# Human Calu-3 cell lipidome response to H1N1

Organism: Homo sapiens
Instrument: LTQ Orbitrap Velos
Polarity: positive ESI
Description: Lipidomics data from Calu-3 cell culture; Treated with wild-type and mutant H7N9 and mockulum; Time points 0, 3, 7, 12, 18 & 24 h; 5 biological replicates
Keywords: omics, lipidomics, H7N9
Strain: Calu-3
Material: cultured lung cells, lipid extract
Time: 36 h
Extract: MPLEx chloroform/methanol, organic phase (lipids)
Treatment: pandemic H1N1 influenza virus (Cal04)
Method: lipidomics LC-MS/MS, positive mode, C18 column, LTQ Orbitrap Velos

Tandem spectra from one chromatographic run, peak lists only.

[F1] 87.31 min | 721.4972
strong (>30%): 184.071
medium (5-30%): 133.084 185.074 186.074 247.202 291.228
weak (<5%): 121.063 124.998 131.068 142.040 147.078 149.093 163.108 165.088 177.109 185.886 199.059 209.112 217.954 272.786 309.275 383.168 398.992 400.997 466.227 541.372 601.073 632.757

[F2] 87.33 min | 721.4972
strong (>30%): 705.568
medium (5-30%): 184.087 335.339 661.853 662.742 663.739 704.360
weak (<5%): 174.986 185.100 367.304 378.464 461.508 462.360 500.670 537.562 559.389 595.384 634.502 637.395 640.206 664.579 665.257 677.387 679.691 680.546 682.832 706.438 712.889

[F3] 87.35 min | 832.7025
strong (>30%): 183.971
medium (5-30%): 184.984 355.063 576.745 745.607 773.674 814.688 815.448
weak (<5%): 230.030 503.397 535.467 560.730 574.866 594.455 649.566 673.578 705.296 709.181 753.778 772.760 774.417 775.045 775.791 789.185 796.399 797.837 803.359 816.143

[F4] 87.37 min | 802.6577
strong (>30%): 184.019
medium (5-30%): 742.666 759.607 784.655 785.624
weak (<5%): 185.030 425.300 518.957 535.348 545.595 560.779 591.182 617.435 632.196 661.703 684.381 698.426 704.414 717.627 724.840 734.443 743.279 744.386 745.388 770.264 772.536 786.391 793.629

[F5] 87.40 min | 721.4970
strong (>30%): 184.002 661.363 703.240
medium (5-30%): 185.112 483.417 575.206 581.444 595.420 615.505 616.604 636.518 639.448 641.535 662.486 663.336 686.652 690.266 691.200 704.401
weak (<5%): 409.270 561.330 593.835 658.304 677.037 677.817 678.822 685.811 689.387

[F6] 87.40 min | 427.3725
strong (>30%): 101.058 111.043 129.053
medium (5-30%): 147.063 185.115 234.108 269.208 300.949 312.918
weak (<5%): 95.085 109.099 123.041 139.110 193.125 203.124 223.972 235.126 237.108 251.127 264.978 266.979 279.148 295.151 324.319 353.187 369.225 409.305 423.837

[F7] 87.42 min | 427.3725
strong (>30%): 269.199
medium (5-30%): 128.966 287.191 315.268 367.057 409.300 410.213
weak (<5%): 111.081 141.183 185.157 195.178 203.074 267.333 268.141 297.271 309.348 324.949 339.345 353.225 368.184 369.232 383.198 384.691 391.310

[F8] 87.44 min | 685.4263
strong (>30%): 429.091 430.066 625.434 667.339
medium (5-30%): 295.158 342.077 355.104 356.117 372.208 441.091 569.347 570.392 597.404 613.404 626.733 627.534 649.278 658.322 668.567
weak (<5%): 281.079 340.943 446.103 527.415 591.211 642.747 655.255

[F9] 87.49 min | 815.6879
strong (>30%): 184.047 755.752 797.749
medium (5-30%): 487.284 515.243 559.286 565.574 573.660 621.525 625.364 681.679 683.835 685.531 692.590 743.616 756.596 757.312 769.553 780.961 783.872 798.661
weak (<5%): 421.263 460.473 569.409 700.709 701.742 730.595 806.728

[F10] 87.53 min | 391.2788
strong (>30%): 148.938 279.094
medium (5-30%): 71.078 113.054 166.960 261.044 373.309
weak (<5%): 260.250 280.065 331.170 333.050

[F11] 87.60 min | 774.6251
strong (>30%): 184.113
medium (5-30%): 700.736 714.493 731.607 756.774 757.794
weak (<5%): 181.135 202.174 459.325 510.468 517.360 518.452 522.533 533.072 542.108 546.555 559.515 582.096 602.557 633.800 647.215 651.767 662.659 685.412 711.116 712.073 717.216 733.173

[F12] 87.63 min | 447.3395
strong (>30%): 141.147 289.120 307.123
medium (5-30%): 288.254 387.226 429.297 430.261
weak (<5%): 83.087 149.003 209.191 252.284 290.006 308.120 320.019 322.906 329.048 359.282 362.206 365.261 384.123 388.023 389.207 390.057 403.723 405.157 411.382 438.356 439.402

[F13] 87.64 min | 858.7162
strong (>30%): 184.004
medium (5-30%): 840.788 841.652
weak (<5%): 184.990 186.047 587.433 588.336 600.599 615.652 618.399 675.573 717.810 773.626 798.916 799.865 800.986 824.192

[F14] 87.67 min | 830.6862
strong (>30%): 184.019
medium (5-30%): 574.818 812.417 813.580
weak (<5%): 307.076 416.972 489.498 573.399 575.701 576.508 590.518 592.745 643.499 647.565 689.670 745.898 752.383 762.447 770.740 771.705 772.517 773.385 788.477 789.151 795.892 800.564 809.472 810.565

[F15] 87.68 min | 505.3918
strong (>30%): 445.221 487.419 496.657
medium (5-30%): 371.246 387.146 428.404 446.271 447.322 449.444 462.161 477.102 488.375 489.050 497.356
weak (<5%): 109.077 319.317 331.135 338.233 367.351 373.362 375.400 393.094 417.244 443.934 448.113 463.157 469.504 475.022

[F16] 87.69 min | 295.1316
strong (>30%): 95.084 109.100 123.078 123.115 137.999 178.971 179.024 207.096 222.972 224.976 237.054 250.984 251.985 277.157 277.195 277.233
medium (5-30%): 97.100 116.967 137.095 137.105 147.113 149.130 161.113 161.998 207.972 235.179 237.016 237.105

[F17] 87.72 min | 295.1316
strong (>30%): 235.123 237.078 277.156 278.081
medium (5-30%): 121.127 123.123 135.128 137.160 157.058 163.180 179.050 193.101 209.124 219.076 221.160 225.101 237.999 249.298 253.134 267.220
weak (<5%): 133.081 165.111 177.096 207.220 213.111 239.092 241.116 245.014

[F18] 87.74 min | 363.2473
strong (>30%): 149.021 220.944 242.942 262.991 266.998 305.038
medium (5-30%): 95.084 109.100 121.100 123.079 123.115 133.084 139.996 181.024 195.123 205.964 222.974 223.979 224.975 251.043 264.997 266.972 302.974 307.104 320.965 345.249 345.311
weak (<5%): 242.891

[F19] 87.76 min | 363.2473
strong (>30%): 247.021 303.030 305.057 345.231
medium (5-30%): 99.133 148.990 195.207 265.145 275.197 307.134 317.187 319.261 321.033 346.232
weak (<5%): 151.082 233.175 257.235 274.194 277.251 277.978 284.166 297.205 303.952 306.334 320.130 327.177 331.206 335.282

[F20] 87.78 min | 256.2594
strong (>30%): 196.045 238.150 239.171
medium (5-30%): 126.109 139.155 153.095 156.175 181.146 183.089 197.232 198.114 210.139 211.983 214.025 220.278 223.011 228.184
weak (<5%): 123.070 129.019 167.040 178.088 181.946 184.046 191.117 193.072 211.259 224.230 239.998

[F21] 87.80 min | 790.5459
strong (>30%): 184.070
medium (5-30%): 128.105 133.084 185.075 731.498
weak (<5%): 93.932 113.974 122.977 126.021 139.972 142.176 146.980 186.074 205.961 223.965 231.174 284.291 329.181 404.250 432.688 489.141 548.567 556.992 593.873 607.489 619.388 714.126 730.356

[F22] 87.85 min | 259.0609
strong (>30%): 199.128 215.217 217.051 241.130 242.166
medium (5-30%): 121.087 123.093 131.074 144.998 152.039 156.995 159.077 171.205 173.162 174.089 177.138 187.026 188.983 198.108 200.140 201.098 202.060 203.195 216.083 220.153 223.096 227.285 231.123

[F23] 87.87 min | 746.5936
strong (>30%): 183.978
medium (5-30%): 547.347 605.607 728.355 729.540 746.595
weak (<5%): 185.196 219.103 397.106 417.202 425.330 490.243 503.458 529.608 670.504 684.888 685.960 686.669 687.649 688.493 692.846 702.694 703.535 705.966 710.018 712.420 714.530 716.592

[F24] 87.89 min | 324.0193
strong (>30%): 263.971 264.953
medium (5-30%): 266.148 306.259
weak (<5%): 137.987 142.008 152.086 179.118 180.053 182.110 191.125 195.146 209.081 213.995 221.094 238.279 238.960 240.119 263.044 268.232 276.155 278.332 281.305 282.283 294.098 305.187 307.228 308.256

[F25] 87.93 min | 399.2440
strong (>30%): 199.070 312.881 313.882 314.897 315.898
medium (5-30%): 95.084 98.983 101.058 101.095 111.043 129.053 143.008 195.097 213.051 267.116 298.902 299.159 299.903 325.158 353.314 381.308
weak (<5%): 109.100 124.998 224.976 266.997 269.131 356.945 381.211

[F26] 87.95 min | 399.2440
strong (>30%): 299.141
medium (5-30%): 199.055 255.166 381.355
weak (<5%): 225.161 237.198 243.276 273.258 296.322 300.109 323.254 325.219 339.033 341.141 353.367 357.178

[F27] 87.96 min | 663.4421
strong (>30%): 495.259 551.320
medium (5-30%): 439.197 607.382
weak (<5%): 383.133 663.447

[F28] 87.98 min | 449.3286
strong (>30%): 389.163 391.070 431.300 432.269
medium (5-30%): 142.159 205.171 236.964 267.030 280.214 289.212 291.225 309.089 319.246 325.185 333.202 353.072 361.259 388.160 390.118 403.280 405.265 406.208 407.019 413.316 415.462 420.484
weak (<5%): 179.096 392.038

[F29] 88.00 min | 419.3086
strong (>30%): 149.021 360.835
medium (5-30%): 95.084 109.101 117.068 121.099 135.079 223.982 275.289 275.965 318.961 400.859
weak (<5%): 116.859 151.044 176.180 207.952 244.177 401.256

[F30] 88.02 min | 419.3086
strong (>30%): 127.019 275.136 293.152 401.340
medium (5-30%): 85.107 149.054 359.010 360.125 402.234
weak (<5%): 167.091 261.220 291.311 297.197 317.228 321.249 335.054 343.739 356.066 361.149 362.298 363.208 373.419 375.195 377.220 378.202 383.324 387.050 391.355

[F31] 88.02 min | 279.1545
strong (>30%): 95.084 149.021 219.036
medium (5-30%): 106.887 107.084 109.100 116.966 121.100 123.079 123.089 131.084 135.115 163.144 182.989 201.044 205.970 206.971 207.972 208.983 218.905 222.974 236.000 236.998 243.206 261.132 261.159 261.217 267.939

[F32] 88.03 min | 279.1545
strong (>30%): 205.038 219.069 261.137
medium (5-30%): 148.993 165.044 176.969 223.175 233.279 237.239 243.131 247.236 251.147 262.130
weak (<5%): 104.113 120.991 123.021 140.167 147.093 162.175 167.036 182.100 190.203 191.167 201.047 218.010 236.074 249.835 269.956

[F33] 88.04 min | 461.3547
strong (>30%): 149.021 222.973 223.975
medium (5-30%): 95.084 97.100 109.100 121.099 137.998 161.998 173.202 179.024 205.968 224.975 340.267 401.245 403.227 459.185
weak (<5%): 170.871

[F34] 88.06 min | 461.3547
strong (>30%): 141.066 155.203 289.192 303.217 401.194 403.188 443.241 444.279 452.541
medium (5-30%): 123.087 265.206 307.200 313.120 317.186 321.152 327.246 343.225 361.315 384.355 388.149 399.375 404.162 405.273 415.212 416.373 419.079 426.354 433.345

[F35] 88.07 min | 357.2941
strong (>30%): 115.037
medium (5-30%): 205.963 209.076 224.977 243.143 266.996 273.973 286.891 287.003 296.919 314.922 315.006 332.931 339.220 357.299
weak (<5%): 97.889 123.137 134.120 149.130 191.060 207.963 236.752 237.097

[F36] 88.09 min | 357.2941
strong (>30%): 115.038 227.098 245.161 297.075 339.262 357.299
medium (5-30%): 113.112 133.058 149.040 213.206 224.989 246.039 269.197 280.967 285.261 296.239 298.152 301.268 309.167 311.107 312.950 314.276 315.193 321.146 322.329 340.237 348.710 355.124

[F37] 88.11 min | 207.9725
strong (>30%): 151.112 190.182
medium (5-30%): 113.100 138.130 150.023 165.117 167.173 191.034
weak (<5%): 161.199 166.058 171.163 171.991

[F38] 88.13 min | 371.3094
strong (>30%): 101.058 111.043 129.053 195.033
medium (5-30%): 104.991 106.085 116.966 133.084 147.063 209.075 224.975 268.259 285.006 285.903 291.009 310.993 329.003 329.079 353.281 355.065 371.314
weak (<5%): 121.021 135.114 147.953 177.108 205.964 207.970 261.033

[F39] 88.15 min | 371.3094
strong (>30%): 241.083 259.119 355.056
medium (5-30%): 110.970 128.961 146.985 268.199 311.050 353.207 354.202 371.310
weak (<5%): 132.867 177.177 183.043 227.193 265.072 283.186 289.075 295.089 299.120 312.012 313.059 313.997 315.114 325.196 327.134 329.201 335.222

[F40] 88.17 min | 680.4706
strong (>30%): 624.300 662.451 663.473
medium (5-30%): 548.469 564.475 578.223 595.093 606.368 608.628 620.250 621.002 622.145 635.687 636.451 637.398 645.506
weak (<5%): 245.189 351.247 478.690 524.236 540.265 562.504 598.617 603.433 604.582 644.120 659.160 671.486

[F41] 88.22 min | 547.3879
strong (>30%): 305.162 435.251 530.443
medium (5-30%): 323.199 417.339 487.181 489.201 528.715 529.577 538.809
weak (<5%): 193.008 263.095 319.209 361.154 365.271 379.265 405.146 445.155 463.173 473.419 475.658 485.141 488.116 490.083 501.450 504.424 511.237 525.724

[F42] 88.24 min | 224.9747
strong (>30%): 123.106 168.102 169.125 179.140 182.158 183.020 197.101 207.149 208.240
medium (5-30%): 109.988 150.011 155.060 181.121 189.109 205.050 206.181

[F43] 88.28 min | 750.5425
strong (>30%): 184.070
medium (5-30%): 185.074 186.076 316.897 398.989 399.992 400.991
weak (<5%): 90.875 90.917 91.053 95.085 109.100 121.100 124.997 156.206 179.851 197.129 207.967 267.783 314.899 315.896 361.272 364.255 387.283 407.276 437.007 679.312 690.560

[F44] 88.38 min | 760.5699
strong (>30%): 184.013
medium (5-30%): 281.092 505.189 547.413 700.411 742.706 743.592
weak (<5%): 282.090 283.021 355.199 371.240 429.150 431.322 432.112 478.354 503.255 504.370 522.366 542.252 573.571 619.520 662.547 685.693 701.408 702.601 724.522 728.657 742.030

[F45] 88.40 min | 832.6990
strong (>30%): 184.010
medium (5-30%): 747.400 772.608 814.551
weak (<5%): 184.932 267.113 355.219 478.318 503.240 531.395 576.414 590.688 594.825 600.768 610.494 646.679 651.054 691.850 706.459 745.557 755.432 757.585 773.858 788.478 790.657 797.136 815.474 816.117

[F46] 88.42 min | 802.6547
strong (>30%): 184.034
medium (5-30%): 545.732 742.587 744.327 758.724 759.528 784.194 784.881
weak (<5%): 184.919 365.369 420.278 510.129 559.265 570.607 574.542 600.472 602.568 633.839 661.547 690.657 696.767 717.600 720.433 722.624 739.741 743.568 772.796 774.674

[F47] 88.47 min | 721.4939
strong (>30%): 183.988 703.185
medium (5-30%): 185.008 453.423 580.397 594.169 595.526 633.005 647.380 660.826 661.509 662.853 663.685 675.221 677.249 678.712 686.146 689.228 692.685 699.796 704.364
weak (<5%): 267.127 404.839 579.324 619.435 658.406 683.449 711.857

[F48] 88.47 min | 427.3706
strong (>30%): 101.058 111.043 129.053
medium (5-30%): 147.063 185.115 203.124 269.207 312.917
weak (<5%): 95.085 97.100 98.029 101.979 135.078 137.106 139.110 167.136 181.080 183.063 195.097 224.976 234.109 267.004 295.147 300.947 301.137 339.171 353.184 409.303

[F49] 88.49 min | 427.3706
strong (>30%): 269.134
medium (5-30%): 128.985 287.183 315.167 367.035 409.255 410.277
weak (<5%): 101.072 110.982 141.100 147.071 185.095 203.144 233.233 297.148 324.400 327.190 339.113 343.058 345.102 353.169 365.171 368.017 369.163 385.233 392.228 395.237 418.714

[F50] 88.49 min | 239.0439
strong (>30%): 137.999 179.024 180.992 197.037
medium (5-30%): 116.966 117.970 138.982 156.008 161.998 180.008 196.036
weak (<5%): 115.140 120.972 133.084 164.140 182.151 193.160 195.033 196.168 207.959 219.035 219.803 221.198 225.269

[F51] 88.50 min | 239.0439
strong (>30%): 178.993 197.020 221.194
medium (5-30%): 133.019 177.141 181.095 195.062 196.078
weak (<5%): 124.165 138.051 141.130 151.143 155.126 162.029 164.152 165.021 168.954 175.226 178.177 182.186 193.158 203.191 222.093
